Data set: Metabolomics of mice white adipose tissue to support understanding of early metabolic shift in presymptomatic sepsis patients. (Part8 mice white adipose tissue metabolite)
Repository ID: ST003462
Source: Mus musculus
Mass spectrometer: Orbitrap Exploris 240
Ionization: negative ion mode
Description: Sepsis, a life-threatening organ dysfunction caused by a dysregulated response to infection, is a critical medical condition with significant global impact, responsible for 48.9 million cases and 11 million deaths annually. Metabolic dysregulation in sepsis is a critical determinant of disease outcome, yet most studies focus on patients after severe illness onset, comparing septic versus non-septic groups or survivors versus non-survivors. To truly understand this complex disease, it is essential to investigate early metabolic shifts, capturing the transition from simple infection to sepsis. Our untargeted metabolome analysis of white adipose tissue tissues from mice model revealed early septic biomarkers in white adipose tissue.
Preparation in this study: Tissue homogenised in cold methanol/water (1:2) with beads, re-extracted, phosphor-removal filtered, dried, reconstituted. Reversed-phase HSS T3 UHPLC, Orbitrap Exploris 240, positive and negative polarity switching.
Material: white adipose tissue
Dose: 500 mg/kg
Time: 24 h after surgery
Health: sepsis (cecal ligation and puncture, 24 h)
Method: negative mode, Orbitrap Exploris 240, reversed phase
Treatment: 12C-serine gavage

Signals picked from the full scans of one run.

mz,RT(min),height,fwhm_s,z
305.870,8.13,3.7e4,34,-
380.922,8.13,3.5e4,25,-
550.800,8.13,2.9e4,11,-
457.311,8.14,1.2e5,3,-
164.895,8.14,3.8e4,5,-
338.873,8.14,3.3e4,28,-
598.780,8.14,3.2e4,5,-
136.906,8.14,2.7e4,7,-
219.950,8.15,8.9e4,12,-
688.753,8.15,6.2e4,75,-
171.879,8.15,4.0e4,55,-
256.867,8.15,3.2e4,32,-
100.953,8.15,3.1e4,28,-
178.911,8.16,6.2e4,57,-
126.874,8.16,4.0e4,13,-
214.926,8.16,3.4e4,26,-
515.824,8.16,3.3e4,16,-
511.829,8.18,5.2e4,8,-
402.851,8.18,3.5e4,5,-
488.808,8.18,3.2e4,16,-
678.797,8.18,2.8e4,7,-
576.862,8.19,4.3e4,41,-
342.854,8.19,4.0e4,67,-
136.984,8.19,3.9e4,54,-
159.008,8.19,3.3e4,25,-
145.925,8.19,3.2e4,14,-
102.934,8.20,7.3e4,11,-
281.902,8.20,6.9e4,48,-
357.922,8.20,3.5e4,12,-
306.908,8.20,3.5e4,19,-
218.952,8.20,3.3e4,17,-
495.791,8.20,2.8e4,5,-
223.901,8.21,9.8e4,10,-
548.798,8.21,6.6e4,17,-
156.895,8.21,5.5e4,18,-
464.803,8.21,5.2e4,80,-
260.917,8.21,4.5e4,68,-
458.862,8.21,4.0e4,30,-
417.850,8.21,3.8e4,4,-
318.872,8.21,3.5e4,19,-
141.868,8.21,3.2e4,3,-
316.948,8.22,9.3e4,86,-
161.894,8.22,5.6e4,45,-
242.082,8.22,5.4e4,3,-
326.188,8.22,4.8e4,38,-
348.839,8.22,4.0e4,38,-
130.984,8.22,3.4e4,6,-
519.778,8.22,2.9e4,9,-
622.707,8.23,5.9e4,51,-
205.883,8.23,5.6e4,49,-
410.812,8.23,4.3e4,35,-
436.132,8.23,4.0e4,51,-
347.841,8.23,3.3e4,9,-
483.791,8.23,3.2e4,5,-
778.712,8.23,2.7e4,10,-
132.923,8.23,2.6e4,5,-
295.137,8.24,4.7e4,7,-
608.736,8.24,3.8e4,9,-
312.172,8.24,3.4e4,27,-
179.903,8.24,3.3e4,17,-
480.793,8.24,2.7e4,9,-
189.932,8.25,9.9e4,87,-
270.971,8.25,4.2e4,51,-
480.811,8.25,4.1e4,36,-
437.222,8.25,3.8e4,4,-
275.879,8.25,3.0e4,13,-
256.921,8.25,3.0e4,9,-
131.944,8.25,2.8e4,6,-
557.812,8.25,2.7e4,7,-
327.906,8.26,3.8e4,60,-
477.778,8.26,3.5e4,39,-
186.934,8.26,3.4e4,13,-
147.939,8.26,3.2e4,28,-
582.880,8.26,3.2e4,5,-
330.827,8.26,3.0e4,10,-
105.017,8.26,2.9e4,4,-
150.877,8.27,1.3e5,59,-
437.944,8.27,8.8e4,3,-
191.860,8.27,6.4e4,52,-
207.968,8.27,5.0e4,63,-
241.914,8.27,3.8e4,7,-
127.942,8.27,3.8e4,47,-
215.862,8.27,3.1e4,61,-
292.883,8.27,2.9e4,8,-
444.022,8.29,1.0e5,3,-
451.967,8.29,6.6e4,3,-
393.894,8.29,5.2e4,56,-
187.889,8.29,5.2e4,58,-
793.690,8.29,4.0e4,22,-
343.893,8.29,3.4e4,39,-
83.931,8.29,2.9e4,5,-
466.797,8.29,2.7e4,8,-
102.934,8.30,9.1e4,4,-
353.849,8.30,6.5e4,34,-
624.707,8.30,4.5e4,75,-
556.720,8.30,4.5e4,30,-
294.869,8.30,4.3e4,79,-
160.976,8.30,4.2e4,57,-
673.742,8.30,3.2e4,15,-
220.896,8.31,1.0e5,19,-
125.899,8.31,7.4e4,49,-
204.018,8.31,5.6e4,60,-
511.827,8.31,4.3e4,10,-
178.904,8.31,4.2e4,18,-
496.790,8.31,3.3e4,30,-
187.873,8.31,2.9e4,5,-
365.884,8.31,2.7e4,14,-
146.942,8.31,2.7e4,19,-
209.929,8.31,2.6e4,12,-
223.900,8.32,9.2e4,9,-
257.176,8.32,5.7e4,3,-
390.872,8.32,4.1e4,31,-
468.816,8.32,3.7e4,8,-
221.842,8.32,3.6e4,55,-
320.834,8.32,3.4e4,22,-
456.862,8.33,1.5e5,69,-
670.780,8.33,7.6e4,62,-
210.867,8.33,6.8e4,67,-
310.857,8.33,6.8e4,14,-
616.769,8.33,4.7e4,32,-
159.887,8.33,2.7e4,4,-
484.790,8.34,9.1e4,82,-
619.767,8.34,5.5e4,31,-
325.907,8.34,4.2e4,84,-
343.212,8.34,3.6e4,3,-
214.880,8.34,3.4e4,18,-
214.926,8.34,3.4e4,5,-
598.780,8.34,3.3e4,12,-
192.890,8.34,3.1e4,18,-
611.717,8.34,2.9e4,12,-
340.854,8.35,1.1e5,87,-
470.838,8.35,7.8e4,64,-
488.829,8.35,7.6e4,43,-
593.796,8.35,5.8e4,55,-
349.903,8.35,4.9e4,36,-
188.888,8.35,4.6e4,63,-
184.890,8.35,4.0e4,31,-
216.871,8.35,3.7e4,12,-
266.896,8.35,3.7e4,52,-
410.865,8.35,3.1e4,6,-
525.772,8.35,2.7e4,8,-
602.793,8.36,1.2e5,40,-
396.891,8.36,8.5e4,71,-
471.837,8.36,7.7e4,80,-
278.890,8.36,4.6e4,50,-
494.815,8.36,3.2e4,6,-
264.889,8.36,3.2e4,9,-
274.960,8.36,2.9e4,9,-
223.901,8.37,1.1e5,17,-
312.851,8.37,8.8e4,54,-
162.893,8.37,7.8e4,41,-
601.762,8.37,7.1e4,48,-
586.817,8.37,5.9e4,40,-
263.866,8.37,4.7e4,38,-
174.865,8.37,4.6e4,5,-
305.860,8.37,4.3e4,58,-
617.768,8.37,3.9e4,37,-
403.849,8.37,2.9e4,14,-
535.808,8.37,2.8e4,5,-
245.887,8.38,8.5e4,62,-
205.014,8.38,6.6e4,55,-
678.797,8.38,3.5e4,5,-
464.880,8.38,3.3e4,4,-
223.951,8.38,2.9e4,5,-
443.831,8.39,1.2e5,87,-
173.909,8.39,9.4e4,55,-
151.884,8.39,7.2e4,20,-
289.895,8.39,5.1e4,55,-
112.988,8.39,4.0e4,4,-
251.938,8.39,3.7e4,55,-
338.873,8.39,3.5e4,30,-
158.893,8.39,2.8e4,11,-
667.705,8.39,2.8e4,9,-
209.919,8.40,4.4e4,18,-
147.942,8.40,3.7e4,59,-
330.899,8.40,3.6e4,22,-
176.949,8.40,3.2e4,20,-
131.944,8.40,2.8e4,11,-
219.951,8.42,1.0e5,22,-
458.862,8.42,3.9e4,28,-
227.902,8.42,3.8e4,67,-
515.822,8.42,2.7e4,5,-
420.841,8.43,1.2e5,63,-
163.847,8.43,1.1e5,59,-
163.897,8.43,9.6e4,10,-
99.926,8.43,9.5e4,12,-
213.873,8.43,9.0e4,24,-
134.895,8.43,7.8e4,5,-
145.923,8.43,7.1e4,8,-
439.888,8.43,7.0e4,60,-
414.851,8.43,4.1e4,51,-
790.695,8.43,3.9e4,10,-
437.222,8.43,3.6e4,3,-
114.949,8.43,2.8e4,5,-
328.904,8.44,8.9e4,84,-
146.931,8.44,7.0e4,35,-
209.923,8.44,5.7e4,22,-
514.894,8.44,4.5e4,62,-
204.897,8.44,4.3e4,29,-
165.844,8.44,4.3e4,35,-
